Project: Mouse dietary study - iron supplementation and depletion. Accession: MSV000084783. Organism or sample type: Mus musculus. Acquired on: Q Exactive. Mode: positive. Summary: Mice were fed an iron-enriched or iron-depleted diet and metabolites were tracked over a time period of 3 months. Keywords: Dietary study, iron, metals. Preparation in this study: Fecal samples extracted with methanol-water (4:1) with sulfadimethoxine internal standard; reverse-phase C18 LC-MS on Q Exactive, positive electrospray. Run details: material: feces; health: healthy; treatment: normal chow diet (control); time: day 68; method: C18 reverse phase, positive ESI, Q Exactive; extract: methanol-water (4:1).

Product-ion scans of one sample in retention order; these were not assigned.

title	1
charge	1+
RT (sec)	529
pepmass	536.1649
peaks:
> 91.0579 / 9
> 149.0448 / 24
> 167.0553 / 24
> 221.0844 / 5
> 223.0640 / 5
> 225.0434 / 5
> 239.0954 / 7
> 264.2686 / 2
> 281.0510 / 17
> 283.0314 / 4
> 299.0616 / 100
> 305.6782 / 4
> 305.7077 / 1
> 341.0167 / 2
> 344.9763 / 15
> 359.0278 / 9
> 415.0379 / 15
> 503.1068 / 6

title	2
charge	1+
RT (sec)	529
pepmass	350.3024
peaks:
> 113.0862 / 5
> 131.9705 / 5
> 161.9061 / 5
> 235.2061 / 5
> 239.2828 / 5
> 305.6727 / 10
> 350.3026 / 100

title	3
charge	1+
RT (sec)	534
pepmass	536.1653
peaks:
> 91.0580 / 10
> 114.0737 / 1
> 149.0450 / 18
> 167.0554 / 25
> 221.0850 / 4
> 223.0642 / 4
> 225.0431 / 4
> 239.0950 / 6
> 281.0508 / 22
> 283.0300 / 6
> 299.0616 / 100
> 322.0752 / 1
> 326.9655 / 1
> 342.9945 / 1
> 344.9764 / 15
> 359.0288 / 10
> 415.0365 / 15
> 503.1074 / 6

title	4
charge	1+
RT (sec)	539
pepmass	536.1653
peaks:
> 91.0580 / 10
> 149.0448 / 21
> 167.0555 / 19
> 221.0851 / 3
> 223.0636 / 4
> 225.0426 / 6
> 239.0946 / 7
> 281.0507 / 21
> 283.0299 / 6
> 299.0616 / 100
> 344.9760 / 17
> 359.0280 / 9
> 415.0373 / 15
> 503.1082 / 4
> 518.2462 / 1
